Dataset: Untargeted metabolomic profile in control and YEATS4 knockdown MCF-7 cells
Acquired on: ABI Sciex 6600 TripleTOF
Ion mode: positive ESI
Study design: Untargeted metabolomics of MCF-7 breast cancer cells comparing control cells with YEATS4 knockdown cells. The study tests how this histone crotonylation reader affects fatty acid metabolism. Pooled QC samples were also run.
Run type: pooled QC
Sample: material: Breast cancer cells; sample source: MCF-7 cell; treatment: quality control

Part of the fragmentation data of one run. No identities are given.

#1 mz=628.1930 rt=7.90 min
- intense: 129.1043; 243.1547; 407.2378; 453.3071; 601.3507
- moderate: 84.0842; 226.1229; 426.1302; 492.1354; 504.2874

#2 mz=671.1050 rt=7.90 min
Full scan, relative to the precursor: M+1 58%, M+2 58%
- intense: 628.3774; 671.1048
- moderate: 70.0678; 85.0081; 129.1043; 145.1649; 398.0055; 482.2216; 616.3309; 653.0858

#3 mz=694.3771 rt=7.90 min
- intense: 316.1273; 387.1682; 671.1157; 671.2322
- moderate: 44.0495; 56.9959; 70.0654; 72.0831; 86.0975; 88.0277

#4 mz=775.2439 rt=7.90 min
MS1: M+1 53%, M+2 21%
- intense: 70.0642; 274.1068; 484.1339; 550.1437; 757.2251; 775.2481
- moderate: 227.0707; 355.0875; 613.1775; 646.1797

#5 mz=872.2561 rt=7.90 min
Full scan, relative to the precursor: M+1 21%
- intense: 211.1569; 251.7609; 303.1205; 550.1503; 567.8300; 702.0948; 702.4188; 775.2481; 855.2328; 872.2661

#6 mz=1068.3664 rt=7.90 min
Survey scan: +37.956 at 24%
- intense: 1068.3733
- moderate: 180.9218; 315.1685; 550.1668; 702.4337; 872.2578; 872.4861; 935.0609; 989.6567; 1050.3375

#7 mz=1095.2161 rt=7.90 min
- intense: 1095.2102
- moderate: 184.0791; 668.1736; 1068.3733; 1068.5708; 1068.6995
- faint: 286.2182; 314.9490; 318.2322; 325.1006

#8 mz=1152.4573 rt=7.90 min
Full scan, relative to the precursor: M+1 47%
- intense: 325.1259; 487.1907; 649.2485; 811.3055; 1135.4408
- moderate: 163.0610; 973.3573; 1095.1637; 1152.4528
- faint: 488.1746

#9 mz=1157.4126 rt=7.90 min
- intense: 1157.4150
- moderate: 325.1259; 487.1783; 649.2342; 811.2975
- faint: 575.2787; 812.3066; 973.3573; 1135.4266; 1152.4718

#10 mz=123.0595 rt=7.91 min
- intense: 78.0371; 80.0525; 123.0578
- moderate: 42.0369; 53.0416; 79.0460; 96.0466; 106.0325

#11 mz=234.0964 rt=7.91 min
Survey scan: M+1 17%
- intense: 123.0593
- moderate: 56.0503; 80.0500; 84.0469
- faint: 83.0385; 106.0325

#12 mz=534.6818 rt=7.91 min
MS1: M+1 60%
- intense: 123.0609
- moderate: 80.0487; 84.0469; 106.0310; 327.1312
- faint: 49.9230; 56.0513; 78.0347; 96.0466; 231.0504

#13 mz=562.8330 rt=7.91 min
- intense: 70.0631; 86.0975; 90.0540; 128.0367; 129.1060; 131.8462; 138.0644; 182.0883; 269.1227; 463.2747

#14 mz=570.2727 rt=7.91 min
- intense: 179.0366; 246.1599; 254.1505; 288.1666; 372.1982; 399.2572; 408.2228; 529.9971; 552.1303; 562.8382

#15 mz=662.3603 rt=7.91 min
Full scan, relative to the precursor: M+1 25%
- intense: 106.0571; 146.9620; 181.0354; 182.2211; 212.1078; 325.2022; 570.2777; 619.3391; 656.6899; 662.3563

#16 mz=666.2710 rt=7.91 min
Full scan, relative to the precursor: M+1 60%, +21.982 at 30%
- intense: 127.0447; 163.0665; 184.0697; 218.1597; 289.1097; 325.1363; 429.0483; 430.0532; 526.0798; 662.3635

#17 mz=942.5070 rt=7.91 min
- intense: 72.0820; 84.0482; 842.3280; 843.1113; 942.4980
- moderate: 70.0678; 86.0988; 184.0793; 211.1469; 486.2299

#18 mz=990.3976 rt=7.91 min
- intense: 325.1287; 487.1880; 649.2454
- moderate: 163.0683; 504.2026; 702.2555; 750.6155; 811.2941; 811.4863; 843.1236

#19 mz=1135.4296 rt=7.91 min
- intense: 325.1262; 487.1818; 649.2526; 1102.5018
- moderate: 186.8122; 203.0413; 218.0829; 236.7461; 811.2981; 973.3799

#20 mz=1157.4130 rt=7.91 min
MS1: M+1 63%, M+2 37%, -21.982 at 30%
- intense: 1157.4064
- faint: 172.0156; 182.0598; 184.0831; 196.8769; 252.2966; 302.8541; 325.1262; 487.1880; 1153.8280

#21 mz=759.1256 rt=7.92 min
- intense: 235.0818; 241.9599; 242.0648; 242.1698; 243.9884; 244.8145; 428.0678; 508.0282; 602.8167; 620.0493

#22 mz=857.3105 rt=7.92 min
- intense: 857.3061
- moderate: 134.0483; 184.0754; 710.2405; 839.3043
- faint: 175.7889; 183.0948; 205.1253; 211.9482; 213.0811

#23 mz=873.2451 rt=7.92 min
- intense: 72.0820; 263.8712; 494.0550; 551.1533; 613.1884; 748.3494; 814.8125; 855.2417; 857.3020; 873.2424

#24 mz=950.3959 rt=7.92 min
- intense: 423.1910; 528.2191; 950.4058
- moderate: 147.0744; 155.9302; 165.0141; 184.0793; 189.9524; 387.1740; 855.2622

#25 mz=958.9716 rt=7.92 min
- intense: 958.9601
- moderate: 184.0754; 343.2029; 861.0218; 950.4361
- faint: 232.8891; 275.0105; 283.7889; 289.1885; 297.7519

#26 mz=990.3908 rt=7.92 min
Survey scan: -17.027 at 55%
- intense: 325.1262; 487.1849; 649.2454; 958.9688
- moderate: 184.0773; 307.6642; 427.0072; 668.3666; 741.8969; 973.3712

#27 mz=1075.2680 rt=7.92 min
- intense: 67.9930; 184.0869; 210.9264; 288.3527; 487.1911; 568.2256; 646.1837; 648.1537; 946.1776; 1057.2317

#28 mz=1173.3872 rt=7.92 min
- intense: 1102.4598; 1173.4016
- moderate: 73.0769; 453.9121; 525.2968; 906.9346; 926.5334; 941.5491; 970.5452; 1075.4600

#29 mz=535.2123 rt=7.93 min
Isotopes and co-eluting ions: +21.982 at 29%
- intense: 148.0628; 277.1141; 406.1664; 535.2086
- moderate: 102.0617; 130.0513; 214.0791; 241.0926; 259.1032; 343.1297

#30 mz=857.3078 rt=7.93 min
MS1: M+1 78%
- intense: 857.3054
- moderate: 86.1027; 120.0841; 139.9399; 169.0991; 173.0954; 184.0772; 224.2333; 277.1165; 839.3035

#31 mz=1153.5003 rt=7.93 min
- intense: 325.1234; 326.1302; 487.1721; 488.1900; 649.2413; 650.2551; 812.3185; 974.3527; 1136.4069
- moderate: 811.3014

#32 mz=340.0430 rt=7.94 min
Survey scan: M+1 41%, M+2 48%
- intense: 86.0987; 262.9586
- moderate: 104.1121; 131.0501; 182.0938; 218.9261; 236.9340; 280.9689; 282.0441; 322.0341

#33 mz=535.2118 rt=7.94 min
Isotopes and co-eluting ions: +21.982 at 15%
- intense: 277.1165; 406.1608
- moderate: 102.0574; 130.0529; 148.0645; 168.0645; 214.0873; 218.9282; 259.1009; 262.9518

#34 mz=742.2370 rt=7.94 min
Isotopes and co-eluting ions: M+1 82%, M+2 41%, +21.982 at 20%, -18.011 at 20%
- intense: 613.1913; 742.2369
- moderate: 111.9371; 200.1100; 231.0524; 277.1118; 355.0768; 484.1523; 538.1486; 724.2220

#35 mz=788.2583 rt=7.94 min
- intense: 184.0772; 204.0918; 222.1045; 243.0320; 355.0768; 366.1573; 405.1050; 508.0309; 604.0625; 742.2484

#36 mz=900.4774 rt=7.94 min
- intense: 900.4741
- moderate: 184.0848; 187.1060; 203.2515; 217.2595; 236.1840; 242.2133; 405.0965; 802.3993; 802.6302

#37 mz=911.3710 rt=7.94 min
- intense: 362.1801; 366.1681; 542.7421; 587.2493; 690.2807; 749.3025; 899.9892; 900.4656; 900.9718
- moderate: 174.0675

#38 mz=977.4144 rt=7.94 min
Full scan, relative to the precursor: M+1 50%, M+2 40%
- intense: 86.0987; 184.0791; 204.0938; 247.1131; 324.3206; 355.1510; 414.1900; 528.2186; 815.3494; 959.3684

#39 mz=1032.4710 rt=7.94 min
- intense: 977.3820; 1032.4822
- moderate: 204.0918; 392.2145; 428.4339; 450.2870; 613.2087; 788.3805; 950.4656; 977.5182

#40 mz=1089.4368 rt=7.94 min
- intense: 345.1841; 366.1519; 528.2219; 562.2277; 927.3841; 1084.2012
- moderate: 40.0651; 116.9903; 148.1740; 184.0772

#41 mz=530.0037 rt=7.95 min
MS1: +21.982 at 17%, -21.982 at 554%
- intense: 97.0324; 136.0635; 217.0005; 250.1066; 280.9050; 296.9662; 376.9383; 394.9381; 432.0423; 529.9993

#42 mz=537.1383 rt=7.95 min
- intense: 136.0684; 437.1694; 508.0115
- moderate: 177.0392; 293.1183; 335.0990; 410.0471; 419.1237; 428.0554; 438.1808

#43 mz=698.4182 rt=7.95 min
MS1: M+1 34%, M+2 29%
- intense: 504.2932; 698.4235
- moderate: 310.1856; 428.0583; 437.1548; 508.0368; 566.2130; 588.3799; 601.3432
- faint: 134.8319

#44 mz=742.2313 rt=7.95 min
- intense: 613.1873; 742.2362
- moderate: 72.0866; 86.0987; 101.0744; 355.0924; 484.1272; 504.3090; 698.4160; 724.2025

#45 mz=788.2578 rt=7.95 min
- intense: 184.0808; 204.0916; 222.1022; 243.0296; 355.0818; 366.1489; 384.1760; 386.2171; 405.0905; 742.2401

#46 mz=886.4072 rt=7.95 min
- intense: 184.0808; 204.0977; 239.8632; 243.7356; 245.2914; 613.1838; 770.2506; 786.4080; 807.7979; 873.4776

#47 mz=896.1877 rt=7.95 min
- intense: 218.9862; 258.3005; 292.1159; 297.6859; 302.1129; 782.5662; 815.1079; 887.9414; 890.8082; 893.7089

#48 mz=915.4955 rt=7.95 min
- intense: 896.1432; 896.4840
- moderate: 316.1120; 367.1661; 408.3243; 498.2865; 710.6924; 896.8123; 909.4953; 909.8259

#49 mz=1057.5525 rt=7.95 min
- intense: 164.2042; 184.0789; 249.1762; 892.4742; 915.5024; 915.8256; 916.1234; 1051.8582; 1054.2114; 1057.5588

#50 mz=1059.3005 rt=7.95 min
- intense: 1059.2871
- moderate: 508.0368; 708.7307; 738.0878; 804.4461; 992.1463; 1055.3342; 1057.4126; 1057.5770; 1057.6959

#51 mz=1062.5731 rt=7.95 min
- intense: 1059.4380; 1059.5662; 1059.7217; 1062.5692
- moderate: 189.2167; 529.6111; 876.4874; 1059.2780; 1059.8497; 1060.0054

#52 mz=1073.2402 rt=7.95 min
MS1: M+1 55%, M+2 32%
- intense: 1073.2332
- moderate: 566.2063; 646.2004; 944.1927; 1062.5692; 1062.7158; 1062.8624
- faint: 1054.0243; 1059.5707; 1063.1418

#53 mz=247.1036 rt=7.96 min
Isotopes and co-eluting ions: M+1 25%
- intense: 136.0651
- moderate: 148.0644
- faint: 84.0519; 119.0406

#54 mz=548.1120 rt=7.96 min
- intense: 136.0668; 410.0471; 428.0641; 437.1606; 450.0153; 539.1200
- moderate: 330.0679; 348.0777; 376.9246; 399.7059

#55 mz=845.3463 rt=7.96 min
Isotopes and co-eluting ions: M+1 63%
- intense: 180.0946
- moderate: 845.3475
- faint: 67.9060; 86.0987; 155.0887; 464.5634

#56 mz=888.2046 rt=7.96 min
- intense: 79.9556; 86.1000; 180.0946; 316.1245; 387.1622; 486.2477; 550.1663; 760.0965; 826.1994; 886.0621

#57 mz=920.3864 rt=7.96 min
- intense: 888.8295
- moderate: 528.2149; 920.3905
- faint: 393.1750; 708.7456; 755.7593

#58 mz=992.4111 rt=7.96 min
- intense: 992.4163
- moderate: 393.1833; 429.1814; 465.1967; 528.2052; 830.3816; 974.3869
- faint: 184.0789; 204.0977; 223.8650

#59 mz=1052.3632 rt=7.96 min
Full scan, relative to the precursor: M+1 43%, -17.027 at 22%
- intense: 180.0946; 873.2783; 1052.3733
- moderate: 992.4208
- faint: 428.0380; 829.7459; 856.2309; 920.5099; 1001.0416

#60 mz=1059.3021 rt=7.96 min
- intense: 1059.3008
- moderate: 1052.3596
- faint: 101.0405; 180.1003; 369.7910; 391.1044; 508.3029; 517.4659; 873.2824; 1057.1293

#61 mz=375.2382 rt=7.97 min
- intense: 100.0809; 375.2355
- moderate: 60.0827; 84.0830; 102.0604; 117.1075; 169.1047; 228.1819; 246.1973; 316.1700

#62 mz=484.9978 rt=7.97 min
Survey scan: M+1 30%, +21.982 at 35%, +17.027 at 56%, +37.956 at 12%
- intense: 97.0298; 211.0243; 375.2355
- moderate: 65.9733; 85.0652; 100.0824; 169.1065; 184.0811; 227.0793; 364.0121

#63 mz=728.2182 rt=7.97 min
- intense: 599.1681; 728.2106
- moderate: 53.0549; 85.9489; 184.0830; 204.0900; 346.7240; 485.3037; 630.0911; 653.1867

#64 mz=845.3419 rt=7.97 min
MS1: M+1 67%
- intense: 180.0930

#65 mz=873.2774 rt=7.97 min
- intense: 873.2839
- moderate: 86.0988; 180.0930; 661.1523; 669.1952; 744.2374; 798.2611; 855.2374
- faint: 184.0735; 185.0453

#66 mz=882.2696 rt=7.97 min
- intense: 738.2036; 755.2275; 873.2465; 873.5164
- moderate: 184.0773; 550.1540; 680.2086; 838.2500; 873.8239; 882.2692

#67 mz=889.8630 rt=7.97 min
- intense: 288.1379; 316.1350; 324.2373; 337.2124; 387.1656; 388.1839; 479.3100; 486.2485; 487.2345; 702.3261

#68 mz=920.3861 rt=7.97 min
- intense: 889.4889; 889.8200; 890.1596
- moderate: 528.2222; 709.0648; 890.4867
- faint: 70.0666; 393.1700; 612.9099; 630.3204

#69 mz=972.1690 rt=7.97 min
- intense: 72.0855; 184.0792; 258.1203; 546.2908; 637.3791; 675.7004; 676.3764; 785.4362; 785.7749; 967.4958

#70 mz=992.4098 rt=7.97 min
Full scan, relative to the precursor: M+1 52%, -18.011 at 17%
- intense: 992.4180
- moderate: 830.3708; 971.9072; 972.1788
- faint: 204.0980; 465.2066; 528.2287; 556.2725; 967.4958; 972.0518

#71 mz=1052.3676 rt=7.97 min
- intense: 180.0949; 873.2797; 992.4180
- moderate: 163.0611; 240.8528; 241.1298; 245.0696; 312.0800; 972.0474; 972.1744

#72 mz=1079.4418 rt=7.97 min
- intense: 184.0811; 528.2061; 972.0561; 1079.4316
- moderate: 43.9722; 66.0509; 121.9658; 180.0930; 873.2548; 1052.3933

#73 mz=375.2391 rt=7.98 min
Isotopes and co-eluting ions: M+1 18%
- intense: 100.0795; 169.1047; 375.2437
- moderate: 58.0672; 84.0830; 117.1060; 187.1138; 228.1797
- faint: 246.1907; 316.1624

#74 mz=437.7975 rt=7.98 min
- intense: 84.0830; 86.0988; 129.1075; 375.2437
- moderate: 100.0781; 102.0575; 130.0883; 147.1187; 253.1723; 399.2487

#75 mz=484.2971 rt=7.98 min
- intense: 484.2919
- moderate: 177.0395; 231.0504; 235.0322; 351.2528; 355.0930
- faint: 84.0868; 128.1067; 199.0837; 211.0427

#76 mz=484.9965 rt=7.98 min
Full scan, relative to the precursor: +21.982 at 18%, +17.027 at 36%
- intense: 97.0353; 184.0830; 209.0629; 351.2581; 356.0894; 469.7675
- moderate: 72.9784; 74.0605; 84.0817; 110.0760

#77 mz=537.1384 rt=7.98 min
- intense: 136.0654; 428.0561; 437.1702; 508.0250
- moderate: 137.0721; 282.0656; 293.1068; 335.0995; 410.0449; 416.0457

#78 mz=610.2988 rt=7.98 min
- intense: 184.0811; 221.0921; 355.0851; 508.0377; 601.2960
- moderate: 97.0339; 130.0498; 136.0670; 209.1015; 400.9973

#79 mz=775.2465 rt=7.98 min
- intense: 119.8949; 274.1023; 321.1372; 326.3513; 348.0757; 355.0824; 379.2836; 484.1249; 550.1573; 757.2449

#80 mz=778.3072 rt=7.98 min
- intense: 775.2290; 778.3077
- moderate: 70.0678; 72.0831; 86.0975; 129.1075; 249.1123; 295.1628; 631.2310; 775.4130

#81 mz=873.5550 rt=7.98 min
- intense: 873.5455
- moderate: 775.0530
- faint: 72.0807; 184.0754; 203.0894; 213.7853; 470.1697; 775.2369; 778.2136; 798.2651

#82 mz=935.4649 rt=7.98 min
- intense: 873.5746; 873.8156; 935.4655
- moderate: 184.0830; 316.1674; 432.0226; 447.5479; 531.3373; 874.1479; 917.4269

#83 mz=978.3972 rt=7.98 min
- intense: 978.3935
- moderate: 204.0980; 451.1944; 528.2028; 816.3335; 935.4611
- faint: 168.0682; 356.1160; 366.1576; 613.2300

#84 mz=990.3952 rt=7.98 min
- intense: 978.4243; 990.3958
- moderate: 171.0548; 207.8617; 252.8482; 262.1664; 528.1996; 816.3094; 897.4704; 931.8583

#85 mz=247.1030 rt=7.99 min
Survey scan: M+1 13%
- intense: 136.0670
- moderate: 148.0697
- faint: 84.0469; 119.0393; 190.0841

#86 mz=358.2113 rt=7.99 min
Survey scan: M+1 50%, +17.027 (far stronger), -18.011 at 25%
- intense: 127.0463; 136.0653; 341.1153
- moderate: 70.0655; 80.0412; 84.0456; 85.0302; 94.0435; 183.1613; 323.0035

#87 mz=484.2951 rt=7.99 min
- intense: 484.2980
- faint: 84.0830; 130.0578; 177.0413; 224.1409; 231.0525; 351.2581; 355.0930; 369.2783; 416.0314

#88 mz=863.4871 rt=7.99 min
- intense: 72.0819; 484.3011; 652.0342; 675.7039; 676.0437; 708.7355; 755.4282; 755.7527
- moderate: 709.0722; 731.7341

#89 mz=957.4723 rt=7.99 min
- intense: 429.2316; 652.0306; 675.6967; 683.3165; 708.7280; 709.0797; 738.0966; 902.8420; 903.0152; 941.0184

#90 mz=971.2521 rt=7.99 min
- intense: 675.7003; 708.7317; 709.0722; 755.4244; 755.7605; 756.0812; 785.1052; 785.4399; 785.7629
- moderate: 709.4016

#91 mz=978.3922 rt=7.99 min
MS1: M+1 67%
- intense: 971.5434; 971.6661; 978.4022
- moderate: 204.0980; 451.1854; 528.2125; 709.0685; 785.1170; 785.4478; 971.7800

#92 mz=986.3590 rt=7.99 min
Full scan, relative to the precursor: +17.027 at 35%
- intense: 978.4066; 986.3617
- moderate: 184.0811; 450.5527; 681.8882; 969.1706; 971.4164; 971.5478; 971.6748; 978.1472

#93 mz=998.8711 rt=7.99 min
- intense: 998.8656
- moderate: 971.5434
- faint: 387.1766; 486.2453; 971.2806; 971.4120; 971.6529; 971.9246; 974.4235; 986.3749

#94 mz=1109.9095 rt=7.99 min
- intense: 1109.9008
- moderate: 998.5280; 998.8656; 999.2076
- faint: 331.9247; 765.2091; 925.8531; 971.8019; 971.9114; 974.1691

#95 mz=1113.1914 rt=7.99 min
- intense: 1110.1910; 1110.3269; 1113.1899
- moderate: 1109.9102; 1110.0459; 1110.4814
- faint: 115.9666; 184.0773; 1110.6360; 1110.7625

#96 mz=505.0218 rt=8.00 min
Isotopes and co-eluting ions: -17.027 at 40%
- intense: 70.0655; 136.0653; 184.0811; 247.0956; 428.0125
- moderate: 44.0523; 84.0495; 86.0975; 112.0428; 129.1027

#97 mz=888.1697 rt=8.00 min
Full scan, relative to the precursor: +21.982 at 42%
- intense: 308.0981; 712.1255
- moderate: 44.0514; 70.0678; 72.0831; 86.0988; 184.0830; 550.1506; 709.2968; 888.1773

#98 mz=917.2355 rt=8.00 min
- intense: 726.1943; 855.2250; 899.2141; 917.2267
- moderate: 84.0469; 86.0975; 129.1570; 184.0773; 339.1947; 788.2034

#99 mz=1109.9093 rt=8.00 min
- intense: 1109.9008
- faint: 1106.6445; 1106.9156; 1107.0326; 1107.2150; 1107.7528

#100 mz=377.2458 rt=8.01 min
- intense: 100.0780; 377.2466
- moderate: 84.0854; 101.0829; 117.1058; 119.1142; 127.0889; 169.1007; 170.1055; 229.1761
